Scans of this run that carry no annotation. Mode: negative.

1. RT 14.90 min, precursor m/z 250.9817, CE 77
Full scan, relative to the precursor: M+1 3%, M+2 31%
#m/z, Rel. Int.
54.038, 1.000
54.951, 0.729
66.950, 0.821
126.102, 0.776

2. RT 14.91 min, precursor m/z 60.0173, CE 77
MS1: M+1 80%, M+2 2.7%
#m/z, Rel. Int.
60.017, 1.000

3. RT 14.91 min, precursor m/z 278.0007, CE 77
#m/z, Rel. Int.
95.131, 0.850
98.557, 1.000
105.759, 0.795
217.715, 0.842
249.741, 0.855

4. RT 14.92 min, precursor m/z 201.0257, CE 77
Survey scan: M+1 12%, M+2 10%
#m/z, Rel. Int.
45.341, 0.039
59.014, 1.000
67.733, 0.041
85.239, 0.041
151.318, 0.049
157.036, 0.080
160.373, 0.042
201.027, 0.058

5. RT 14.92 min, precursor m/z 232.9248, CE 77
#m/z, Rel. Int.
151.119, 0.448
154.948, 0.217
166.158, 0.114
214.915, 1.000
232.925, 0.392

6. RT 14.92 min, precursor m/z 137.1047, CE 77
#m/z, Rel. Int.
68.879, 0.120
94.981, 0.202
99.926, 0.142
137.105, 1.000

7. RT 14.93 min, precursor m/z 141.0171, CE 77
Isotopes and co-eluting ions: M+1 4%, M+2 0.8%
#m/z, Rel. Int.
59.014, 1.000

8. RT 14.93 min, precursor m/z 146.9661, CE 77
#m/z, Rel. Int.
45.994, 0.026
61.988, 1.000

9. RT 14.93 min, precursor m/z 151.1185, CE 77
#m/z, Rel. Int.
75.447, 0.024
105.010, 0.023
127.822, 0.024
151.119, 1.000

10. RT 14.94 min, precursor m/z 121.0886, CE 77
#m/z, Rel. Int.
100.451, 0.234
121.088, 1.000

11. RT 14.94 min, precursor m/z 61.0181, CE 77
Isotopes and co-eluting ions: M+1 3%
#m/z, Rel. Int.
61.018, 1.000

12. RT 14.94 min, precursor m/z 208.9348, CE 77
#m/z, Rel. Int.
55.313, 1.000
65.597, 0.919
76.220, 0.932
105.507, 0.988
116.834, 0.915
193.170, 0.875

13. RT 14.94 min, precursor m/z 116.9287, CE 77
#m/z, Rel. Int.
73.030, 0.158
99.926, 0.352
116.929, 1.000

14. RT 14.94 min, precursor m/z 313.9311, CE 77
#m/z, Rel. Int.
51.199, 0.141
53.379, 0.130
61.988, 1.000
73.983, 0.134
77.685, 0.143
136.247, 0.117
141.564, 0.132
143.693, 0.139
207.451, 0.133
235.681, 0.151

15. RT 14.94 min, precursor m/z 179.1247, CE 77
#m/z, Rel. Int.
43.564, 0.169
44.630, 0.140
47.421, 0.126
90.195, 0.181
115.855, 0.144
133.135, 0.169
136.100, 1.000

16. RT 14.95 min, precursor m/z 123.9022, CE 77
#m/z, Rel. Int.
75.912, 0.123
94.030, 0.138
111.837, 0.104
118.269, 0.096
123.903, 1.000

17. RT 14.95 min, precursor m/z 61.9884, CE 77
#m/z, Rel. Int.
45.994, 0.067
61.988, 1.000

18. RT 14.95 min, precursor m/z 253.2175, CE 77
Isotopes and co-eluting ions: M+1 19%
#m/z, Rel. Int.
150.510, 0.140
253.217, 1.000

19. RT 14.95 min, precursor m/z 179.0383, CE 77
#m/z, Rel. Int.
41.593, 0.185
42.018, 0.219
62.063, 0.217
90.408, 0.186
136.100, 1.000
136.816, 0.178

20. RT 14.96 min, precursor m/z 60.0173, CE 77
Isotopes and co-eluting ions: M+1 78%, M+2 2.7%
#m/z, Rel. Int.
59.014, 0.006
60.017, 1.000

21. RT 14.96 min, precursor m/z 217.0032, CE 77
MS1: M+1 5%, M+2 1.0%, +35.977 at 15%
#m/z, Rel. Int.
49.639, 0.045
59.014, 1.000
69.354, 0.050
174.992, 0.293
217.003, 0.070

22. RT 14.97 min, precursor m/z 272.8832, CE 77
#m/z, Rel. Int.
99.926, 0.336
116.929, 1.000
162.936, 0.064
272.882, 0.107

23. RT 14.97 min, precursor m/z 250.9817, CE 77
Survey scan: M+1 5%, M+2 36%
#m/z, Rel. Int.
57.039, 0.797
66.846, 0.740
72.447, 1.000
73.761, 0.847
83.634, 0.807
101.793, 0.943
102.351, 0.766
187.267, 0.874

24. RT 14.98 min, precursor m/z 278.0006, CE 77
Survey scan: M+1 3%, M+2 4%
#m/z, Rel. Int.
52.764, 0.610
61.989, 1.000
90.372, 0.534
100.550, 0.638
105.014, 0.551
123.456, 0.575
127.466, 0.543
131.548, 0.524
140.392, 0.605

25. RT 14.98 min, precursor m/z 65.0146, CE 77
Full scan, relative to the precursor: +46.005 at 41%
#m/z, Rel. Int.
64.007, 0.048
64.316, 0.039
65.015, 1.000

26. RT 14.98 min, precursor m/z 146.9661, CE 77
#m/z, Rel. Int.
45.994, 0.041
61.988, 1.000

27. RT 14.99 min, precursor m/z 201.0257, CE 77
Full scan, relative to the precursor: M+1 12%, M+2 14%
#m/z, Rel. Int.
57.909, 0.045
59.014, 1.000
157.037, 0.078
164.957, 0.051

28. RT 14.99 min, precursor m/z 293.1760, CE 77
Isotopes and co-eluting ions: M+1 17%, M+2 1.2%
#m/z, Rel. Int.
220.147, 0.678
221.155, 1.000
236.104, 0.539
241.041, 0.107
274.882, 0.163
290.728, 0.091

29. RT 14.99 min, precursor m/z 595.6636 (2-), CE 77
#m/z, Rel. Int.
158.926, 1.000
403.005, 0.680
416.365, 0.637
435.118, 0.620

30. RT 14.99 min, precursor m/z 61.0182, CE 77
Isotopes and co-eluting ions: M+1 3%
#m/z, Rel. Int.
61.018, 1.000

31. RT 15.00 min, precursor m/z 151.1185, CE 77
#m/z, Rel. Int.
44.383, 0.046
53.481, 0.043
103.247, 0.045
119.924, 0.043
151.119, 1.000

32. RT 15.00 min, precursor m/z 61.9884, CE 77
#m/z, Rel. Int.
45.994, 0.067
61.988, 1.000

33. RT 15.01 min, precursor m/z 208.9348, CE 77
#m/z, Rel. Int.
47.289, 0.882
59.400, 0.809
78.643, 0.897
112.685, 0.755
118.442, 0.812
133.834, 0.821
176.949, 1.000

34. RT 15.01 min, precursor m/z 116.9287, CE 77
#m/z, Rel. Int.
73.030, 0.128
99.926, 0.366
116.929, 1.000

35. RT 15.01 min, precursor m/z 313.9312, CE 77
#m/z, Rel. Int.
59.403, 0.110
61.988, 1.000
62.737, 0.098
66.394, 0.103
93.786, 0.118
228.762, 0.119

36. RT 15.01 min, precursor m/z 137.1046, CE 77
#m/z, Rel. Int.
136.151, 0.074
136.863, 0.152
136.892, 1.000
137.105, 0.655

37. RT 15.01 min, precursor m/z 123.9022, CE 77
#m/z, Rel. Int.
40.458, 0.093
101.758, 0.096
113.437, 0.096
123.902, 1.000

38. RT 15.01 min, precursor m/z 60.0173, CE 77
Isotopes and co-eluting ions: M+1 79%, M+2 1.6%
#m/z, Rel. Int.
60.017, 1.000

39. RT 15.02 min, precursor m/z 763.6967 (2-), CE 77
#m/z, Rel. Int.
152.996, 0.695
187.543, 0.436
653.667, 1.000
713.686, 0.955

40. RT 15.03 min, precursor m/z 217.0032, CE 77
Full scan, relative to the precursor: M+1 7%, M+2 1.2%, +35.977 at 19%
#m/z, Rel. Int.
51.167, 0.047
59.014, 1.000
103.614, 0.047
122.429, 0.053
174.993, 0.315
217.003, 0.110

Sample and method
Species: Escherichia coli
MS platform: Thermo Orbitrap Exploris 240
Material: bacterial cell pellet
Time: 0 h
Treatment: untreated growth control
Strain: clinical isolate
Title: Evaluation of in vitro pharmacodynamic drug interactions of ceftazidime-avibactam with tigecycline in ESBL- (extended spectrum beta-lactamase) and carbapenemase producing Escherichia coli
